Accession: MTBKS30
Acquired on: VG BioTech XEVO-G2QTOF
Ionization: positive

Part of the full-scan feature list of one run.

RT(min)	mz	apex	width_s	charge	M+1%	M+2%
1.13	230.995	4.1e2	1	-	-	-
1.14	127.039	3.1e2	7	-	-	-
1.14	363.976	2.6e2	2	-	-	-
1.14	396.028	2.1e2	5	-	-	-
1.14	114.970	1.7e2	6	-	-	-
1.14	172.064	1.5e2	4	-	-	-
1.14	162.024	4.1e2	4	-	-	-
1.14	229.951	4.0e2	4	-	-	-
1.14	382.081	1.8e2	2	-	-	-
1.15	140.996	1.8e2	3	-	-	-
1.15	145.048	1.7e2	1	-	-	-
1.15	133.030	1.4e2	5	-	-	-
1.15	251.071	4.2e2	5	-	-	-
1.15	346.043	1.5e2	4	-	-	-
1.16	233.055	2.8e2	6	-	-	-
1.16	113.963	2.3e2	6	-	-	-
1.16	319.944	2.2e2	5	-	-	-
1.17	131.033	4.0e2	5	-	-	-
1.17	262.096	1.4e2	4	-	-	-
1.17	174.077	1.9e2	8	-	-	-
1.17	142.086	1.7e2	4	-	-	-
1.17	128.071	1.4e2	4	-	-	-
1.17	270.978	1.4e2	4	-	-	-
1.20	230.991	4.9e2	6	-	-	-
1.20	130.969	2.5e2	9	-	-	-
1.20	96.963	1.5e2	3	-	-	-
1.21	72.081	3.3e2	5	-	-	-
1.21	133.034	1.7e2	4	-	-	-
1.21	259.901	1.3e2	4	-	-	-
1.21	124.036	2.3e2	2	-	-	-
1.22	223.063	1.4e2	9	-	-	-
1.22	245.948	1.4e2	4	-	-	-
1.23	158.956	2.5e2	6	-	-	-
1.23	264.959	1.4e2	5	-	-	-
1.24	175.027	3.5e2	5	-	-	-
1.24	124.041	2.5e2	2	-	-	-
1.25	177.036	2.3e2	2	-	-	-
1.25	162.019	2.6e2	4	-	-	-
1.25	143.034	2.0e2	8	-	-	-
1.25	130.086	2.0e2	2	-	-	-
1.26	101.023	3.5e2	3	-	-	-
1.26	153.129	2.3e2	2	-	-	-
1.26	302.135	1.5e2	3	-	-	-
1.26	336.946	1.4e2	19	-	-	-
1.27	381.090	3.0e2	2	-	-	-
1.27	438.969	2.7e2	3	-	-	-
1.27	130.965	2.7e2	15	-	-	-
1.27	111.001	2.0e2	4	-	-	-
1.27	284.134	1.6e2	3	-	-	-
1.27	217.948	1.5e2	6	-	-	-
1.28	391.968	2.1e2	2	-	-	-
1.28	281.050	1.9e2	3	-	-	-
1.29	172.060	2.7e2	3	-	-	-
1.29	115.037	2.0e2	7	-	-	-
1.29	97.028	1.4e2	5	-	-	-
1.30	128.106	4.2e2	2	-	-	-
1.30	148.058	3.3e2	9	-	-	-
1.30	337.086	1.8e2	3	-	-	-
1.30	193.032	1.5e2	6	-	-	-
1.30	299.938	1.3e2	4	-	-	-
1.30	438.978	3.7e2	7	-	-	-
1.30	440.981	1.3e2	5	-	-	-
1.31	202.952	5.4e2	11	-	-	-
1.31	148.060	3.3e2	21	-	-	-
1.31	381.072	2.5e2	8	-	-	-
1.31	205.037	2.2e2	5	-	-	-
1.31	142.089	1.7e2	5	-	-	-
1.34	300.046	4.6e2	7	-	-	-
1.34	82.029	4.3e2	5	-	-	-
1.34	115.041	2.5e2	6	-	-	-
1.34	226.066	2.5e2	4	-	-	-
1.34	104.053	2.5e2	5	-	-	-
1.34	100.042	1.4e2	5	-	-	-
1.36	100.039	3.7e2	4	-	-	-
1.36	201.955	3.6e2	5	-	-	-
1.36	102.055	2.4e2	5	-	-	-
1.36	130.026	1.9e2	7	-	-	-
1.36	382.012	1.7e2	7	-	-	-
1.36	85.030	1.6e2	7	-	-	-
1.37	181.043	3.1e2	8	-	-	-
1.37	346.046	2.4e2	9	-	-	-
1.37	180.057	2.1e2	8	-	-	-
1.37	442.164	1.9e2	4	-	-	-
1.37	172.975	1.6e2	6	-	-	-
1.38	302.058	2.9e2	4	-	-	-
1.39	141.961	3.8e2	3	-	-	-
1.39	85.028	1.6e2	7	-	-	-
1.39	231.101	1.5e2	8	-	-	-
1.40	231.096	3.0e2	4	-	-	-
1.40	187.001	1.7e2	2	-	-	-
1.40	571.197	1.5e2	4	-	-	-
1.41	335.075	4.4e2	4	-	-	-
1.41	340.083	2.6e2	7	-	-	-
1.41	482.110	2.5e2	2	-	-	-
1.41	245.062	1.9e2	7	-	-	-
1.41	229.157	1.4e2	4	-	-	-
1.42	307.078	2.1e2	4	-	-	-
1.42	114.055	1.8e2	9	-	-	-
1.42	252.071	1.7e2	4	-	-	-
1.42	290.071	1.6e2	5	-	-	-
